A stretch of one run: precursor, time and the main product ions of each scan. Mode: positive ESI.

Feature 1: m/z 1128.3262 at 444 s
-----
147.0649 ; intensité 2
221.0844 ; intensité 8
281.0522 ; intensité 8
295.1031 ; intensité 4
341.0171 ; intensité 3
355.0697 ; intensité 24
356.0693 ; intensité 3
369.1217 ; intensité 3
429.0888 ; intensité 22
430.0909 ; intensité 2
503.1093 ; intensité 7
504.1105 ; intensité 2
577.1258 ; intensité 3
651.1420 ; intensité 1
1111.2827 ; intensité 2
1128.3157 ; intensité 100
-----

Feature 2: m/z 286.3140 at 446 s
-----
146.9117 ; intensité 100
268.9780 ; intensité 37
-----

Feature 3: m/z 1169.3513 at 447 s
-----
430.0912 ; intensité 12
817.1290 ; intensité 12
951.2009 ; intensité 13
958.2367 ; intensité 26
1169.3369 ; intensité 100
-----

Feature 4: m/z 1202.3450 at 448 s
-----
147.0658 ; intensité 12
207.0335 ; intensité 13
221.0855 ; intensité 60
222.0832 ; intensité 4
281.0510 ; intensité 62
282.0504 ; intensité 6
295.1036 ; intensité 19
341.0174 ; intensité 21
355.0700 ; intensité 83
356.0708 ; intensité 7
369.1217 ; intensité 17
415.0367 ; intensité 6
429.0886 ; intensité 100
430.0876 ; intensité 13
503.1072 ; intensité 46
504.1107 ; intensité 8
577.1271 ; intensité 5
-----

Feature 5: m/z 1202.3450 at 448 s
-----
147.0636 ; intensité 5
207.0305 ; intensité 4
221.0848 ; intensité 33
281.0507 ; intensité 57
282.0559 ; intensité 5
295.1035 ; intensité 10
341.0192 ; intensité 11
355.0707 ; intensité 92
356.0716 ; intensité 6
369.1204 ; intensité 8
415.0394 ; intensité 7
429.0877 ; intensité 100
430.0904 ; intensité 6
503.1047 ; intensité 45
504.1042 ; intensité 6
577.1225 ; intensité 9
1185.3069 ; intensité 12
-----

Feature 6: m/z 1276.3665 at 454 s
-----
73.0464 ; intensité 6
147.0653 ; intensité 6
207.0320 ; intensité 10
221.0840 ; intensité 51
281.0509 ; intensité 55
295.1036 ; intensité 31
341.0169 ; intensité 9
355.0703 ; intensité 100
369.1216 ; intensité 13
415.0362 ; intensité 7
429.0887 ; intensité 84
430.0886 ; intensité 9
503.1076 ; intensité 49
504.1069 ; intensité 4
577.1263 ; intensité 8
-----

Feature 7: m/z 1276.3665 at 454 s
-----
147.0651 ; intensité 10
207.0315 ; intensité 6
221.0844 ; intensité 42
281.0507 ; intensité 53
295.1020 ; intensité 23
341.0183 ; intensité 9
355.0698 ; intensité 100
356.0698 ; intensité 6
369.1218 ; intensité 16
415.0359 ; intensité 6
429.0882 ; intensité 75
430.0857 ; intensité 6
503.1071 ; intensité 66
577.1238 ; intensité 8
-----

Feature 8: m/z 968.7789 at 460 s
-----
67.0549 ; intensité 53
95.0844 ; intensité 39
105.0681 ; intensité 61
116.0706 ; intensité 52
119.0869 ; intensité 28
123.0796 ; intensité 43
133.0999 ; intensité 55
161.1355 ; intensité 28
201.1629 ; intensité 46
283.2082 ; intensité 31
311.2394 ; intensité 31
314.2854 ; intensité 33
322.3157 ; intensité 28
419.1893 ; intensité 26
623.5028 ; intensité 100
624.5018 ; intensité 33
695.5031 ; intensité 45
968.7787 ; intensité 50
-----

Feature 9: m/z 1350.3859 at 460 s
-----
73.0471 ; intensité 6
147.0647 ; intensité 8
207.0327 ; intensité 9
221.0847 ; intensité 54
281.0507 ; intensité 48
295.1034 ; intensité 21
341.0178 ; intensité 10
355.0701 ; intensité 100
356.0707 ; intensité 5
369.1222 ; intensité 15
429.0892 ; intensité 81
430.0896 ; intensité 6
503.1076 ; intensité 38
504.1092 ; intensité 5
577.1262 ; intensité 9
-----

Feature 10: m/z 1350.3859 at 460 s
-----
73.0473 ; intensité 8
207.0321 ; intensité 5
221.0842 ; intensité 60
222.0899 ; intensité 5
281.0518 ; intensité 53
295.1044 ; intensité 21
341.0181 ; intensité 9
355.0708 ; intensité 100
356.0704 ; intensité 10
369.1215 ; intensité 11
415.0344 ; intensité 11
429.0905 ; intensité 92
430.0900 ; intensité 9
503.1067 ; intensité 49
504.1081 ; intensité 8
577.1267 ; intensité 7
-----

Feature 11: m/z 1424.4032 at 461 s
-----
147.0655 ; intensité 10
207.0328 ; intensité 8
221.0838 ; intensité 65
281.0512 ; intensité 45
295.1040 ; intensité 28
341.0165 ; intensité 9
355.0699 ; intensité 89
356.0711 ; intensité 12
369.1214 ; intensité 20
400.9811 ; intensité 4
429.0886 ; intensité 100
430.0878 ; intensité 7
503.1072 ; intensité 42
504.1100 ; intensité 4
577.1242 ; intensité 7
-----

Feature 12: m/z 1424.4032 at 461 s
-----
73.0466 ; intensité 9
147.0658 ; intensité 10
221.0847 ; intensité 50
222.0825 ; intensité 7
281.0506 ; intensité 34
295.1021 ; intensité 34
341.0175 ; intensité 6
355.0700 ; intensité 100
356.0648 ; intensité 10
369.1226 ; intensité 14
423.1405 ; intensité 4
429.0891 ; intensité 63
430.0848 ; intensité 16
503.1067 ; intensité 35
504.1062 ; intensité 9
-----

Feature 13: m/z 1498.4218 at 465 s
-----
147.0657 ; intensité 7
207.0322 ; intensité 6
221.0846 ; intensité 52
281.0499 ; intensité 43
295.1026 ; intensité 40
341.0193 ; intensité 10
355.0697 ; intensité 90
356.0698 ; intensité 5
369.1210 ; intensité 17
415.0374 ; intensité 7
429.0877 ; intensité 100
430.0889 ; intensité 8
503.1060 ; intensité 34
577.1244 ; intensité 15
651.1469 ; intensité 5
-----

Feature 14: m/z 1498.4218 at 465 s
-----
147.0656 ; intensité 16
207.0326 ; intensité 10
221.0827 ; intensité 37
281.0494 ; intensité 77
295.1023 ; intensité 19
341.0197 ; intensité 16
355.0693 ; intensité 90
356.0725 ; intensité 4
369.1246 ; intensité 10
415.0338 ; intensité 7
429.0888 ; intensité 100
430.0871 ; intensité 10
503.1063 ; intensité 70
504.1141 ; intensité 4
520.1435 ; intensité 5
577.1224 ; intensité 17
1169.2639 ; intensité 10
-----

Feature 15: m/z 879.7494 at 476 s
-----
267.2615 ; intensité 7
342.3048 ; intensité 6
577.5042 ; intensité 2
578.5239 ; intensité 4
579.5229 ; intensité 12
580.5249 ; intensité 12
599.5195 ; intensité 2
879.7422 ; intensité 100
-----

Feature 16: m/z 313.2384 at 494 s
-----
110.1038 ; intensité 12
121.0999 ; intensité 6
296.3314 ; intensité 4
313.2349 ; intensité 100
-----

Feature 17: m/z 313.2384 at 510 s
-----
71.0876 ; intensité 2
87.0416 ; intensité 4
159.0800 ; intensité 6
272.2597 ; intensité 3
313.2366 ; intensité 100
-----

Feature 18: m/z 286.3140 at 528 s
-----
62.0602 ; intensité 7
184.1765 ; intensité 3
184.2069 ; intensité 5
195.0908 ; intensité 7
286.3103 ; intensité 100
-----

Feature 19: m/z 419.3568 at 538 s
-----
71.0855 ; intensité 9
73.0645 ; intensité 12
85.0971 ; intensité 5
89.0608 ; intensité 36
107.0483 ; intensité 100
147.0766 ; intensité 6
194.1231 ; intensité 12
402.2456 ; intensité 12
-----

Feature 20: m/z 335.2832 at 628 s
-----
71.0528 ; intensité 5
89.0596 ; intensité 100
133.0873 ; intensité 22
195.1209 ; intensité 12
-----

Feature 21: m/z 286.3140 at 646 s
-----
86.0616 ; intensité 7
143.0822 ; intensité 13
173.1354 ; intensité 2
203.0847 ; intensité 10
268.3012 ; intensité 11
286.3113 ; intensité 100
-----

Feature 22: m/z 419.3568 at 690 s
-----
94.0631 ; intensité 79
107.0473 ; intensité 100
111.0430 ; intensité 12
121.0637 ; intensité 15
135.0809 ; intensité 13
163.0822 ; intensité 5
209.1184 ; intensité 54
-----

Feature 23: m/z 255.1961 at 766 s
-----
83.0860 ; intensité 35
100.0843 ; intensité 14
106.0736 ; intensité 20
174.0930 ; intensité 5
193.1591 ; intensité 18
195.1335 ; intensité 22
255.1945 ; intensité 100
-----

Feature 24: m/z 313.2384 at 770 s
-----
62.0607 ; intensité 85
87.0438 ; intensité 100
223.9755 ; intensité 44
295.2504 ; intensité 53
296.3269 ; intensité 43
-----

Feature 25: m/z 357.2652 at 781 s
-----
103.0406 ; intensité 100
-----

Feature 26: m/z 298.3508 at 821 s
-----
133.9807 ; intensité 5
134.0207 ; intensité 1
135.0035 ; intensité 11
254.2834 ; intensité 2
298.3474 ; intensité 100
-----

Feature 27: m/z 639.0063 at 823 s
-----
64.9758 ; intensité 10
186.9926 ; intensité 4
228.9808 ; intensité 100
268.9960 ; intensité 11
392.9874 ; intensité 19
-----

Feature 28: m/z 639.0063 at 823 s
-----
64.9754 ; intensité 5
228.9806 ; intensité 49
268.9957 ; intensité 8
392.9875 ; intensité 100
433.0023 ; intensité 5
474.9907 ; intensité 57
556.9940 ; intensité 22
-----

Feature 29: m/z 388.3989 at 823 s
-----
91.0520 ; intensité 100
296.3292 ; intensité 86
297.3324 ; intensité 7
-----

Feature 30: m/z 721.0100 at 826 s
-----
64.9772 ; intensité 8
186.9949 ; intensité 9
228.9828 ; intensité 100
268.9980 ; intensité 31
270.0011 ; intensité 5
392.9893 ; intensité 66
433.0044 ; intensité 8
474.9918 ; intensité 17
-----

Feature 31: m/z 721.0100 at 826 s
-----
64.9767 ; intensité 4
228.9826 ; intensité 33
268.9976 ; intensité 27
270.0010 ; intensité 7
392.9888 ; intensité 87
433.0039 ; intensité 18
434.0070 ; intensité 7
474.9932 ; intensité 66
475.9959 ; intensité 4
515.0059 ; intensité 16
556.9955 ; intensité 100
557.9988 ; intensité 5
638.9984 ; intensité 36
639.9975 ; intensité 6
680.9873 ; intensité 5
721.0002 ; intensité 8
-----

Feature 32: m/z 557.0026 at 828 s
-----
64.9770 ; intensité 9
228.9837 ; intensité 100
268.9991 ; intensité 6
392.9899 ; intensité 48
474.9927 ; intensité 12
-----

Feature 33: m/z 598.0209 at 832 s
-----
64.9775 ; intensité 13
104.9920 ; intensité 77
105.9944 ; intensité 4
186.9947 ; intensité 93
187.9974 ; intensité 28
188.9677 ; intensité 8
228.9827 ; intensité 20
268.9979 ; intensité 100
270.0009 ; intensité 78
270.9710 ; intensité 5
271.0032 ; intensité 6
352.0038 ; intensité 4
352.9736 ; intensité 12
392.9873 ; intensité 5
433.0040 ; intensité 4
434.9760 ; intensité 7
516.9780 ; intensité 7
-----

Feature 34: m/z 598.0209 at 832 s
-----
104.9906 ; intensité 8
186.9954 ; intensité 19
228.9833 ; intensité 14
268.9980 ; intensité 100
270.0015 ; intensité 50
351.0011 ; intensité 10
352.0063 ; intensité 4
392.9887 ; intensité 10
433.0038 ; intensité 19
434.0074 ; intensité 42
434.9745 ; intensité 5
435.0063 ; intensité 4
474.9925 ; intensité 6
515.0050 ; intensité 5
516.0123 ; intensité 17
-----

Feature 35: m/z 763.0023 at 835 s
-----
64.9765 ; intensité 4
186.9932 ; intensité 10
228.9807 ; intensité 16
268.9962 ; intensité 39
270.0006 ; intensité 8
352.9740 ; intensité 35
392.9901 ; intensité 14
433.0002 ; intensité 11
434.9779 ; intensité 58
474.9897 ; intensité 8
477.0320 ; intensité 5
515.0023 ; intensité 12
516.0090 ; intensité 14
516.9797 ; intensité 55
556.9946 ; intensité 13
557.9920 ; intensité 5
598.9822 ; intensité 100
680.9875 ; intensité 68
-----

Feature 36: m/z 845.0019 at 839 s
-----
64.9788 ; intensité 10
104.9927 ; intensité 9
188.9673 ; intensité 17
228.9832 ; intensité 28
268.9996 ; intensité 12
352.9743 ; intensité 45
392.9911 ; intensité 11
433.0079 ; intensité 13
434.9784 ; intensité 100
448.9662 ; intensité 8
474.9918 ; intensité 10
515.0049 ; intensité 20
516.0095 ; intensité 12
516.9830 ; intensité 75
558.9717 ; intensité 9
598.9823 ; intensité 57
680.9888 ; intensité 20
681.9792 ; intensité 8
-----

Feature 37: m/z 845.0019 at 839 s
-----
104.9898 ; intensité 6
186.9951 ; intensité 7
268.9995 ; intensité 19
352.9737 ; intensité 11
392.9886 ; intensité 9
393.9886 ; intensité 7
433.0005 ; intensité 10
434.9797 ; intensité 25
474.9937 ; intensité 10
516.0067 ; intensité 5
517.0007 ; intensité 17
557.0007 ; intensité 7
598.9857 ; intensité 31
638.9977 ; intensité 5
680.9865 ; intensité 100
681.9890 ; intensité 8
762.9898 ; intensité 23
844.9937 ; intensité 17
-----

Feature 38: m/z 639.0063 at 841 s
-----
64.9777 ; intensité 18
228.9840 ; intensité 100
268.9986 ; intensité 5
392.9902 ; intensité 16
-----

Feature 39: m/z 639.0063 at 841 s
-----
64.9779 ; intensité 6
228.9832 ; intensité 56
268.9987 ; intensité 6
392.9902 ; intensité 100
393.9913 ; intensité 6
474.9930 ; intensité 66
556.9965 ; intensité 28
-----

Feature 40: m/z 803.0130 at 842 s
-----
64.9772 ; intensité 4
228.9832 ; intensité 69
268.9958 ; intensité 10
392.9890 ; intensité 100
393.9878 ; intensité 6
434.0045 ; intensité 5
474.9921 ; intensité 57
515.0048 ; intensité 5
556.9965 ; intensité 27
558.0015 ; intensité 8
-----

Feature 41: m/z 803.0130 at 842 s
-----
104.9906 ; intensité 9
228.9858 ; intensité 11
268.9977 ; intensité 7
392.9907 ; intensité 41
474.9926 ; intensité 68
475.9945 ; intensité 5
476.9629 ; intensité 7
556.9952 ; intensité 100
638.9965 ; intensité 64
680.4642 ; intensité 5
721.0014 ; intensité 50
722.0057 ; intensité 14
-----

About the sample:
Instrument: 6560 Q-TOF LC/MS
Study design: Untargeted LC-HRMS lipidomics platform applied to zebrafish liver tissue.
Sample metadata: run type: pooled QC
Title: Lipidomics of zebrafish liver tissues
Keywords: lipidomics
Repository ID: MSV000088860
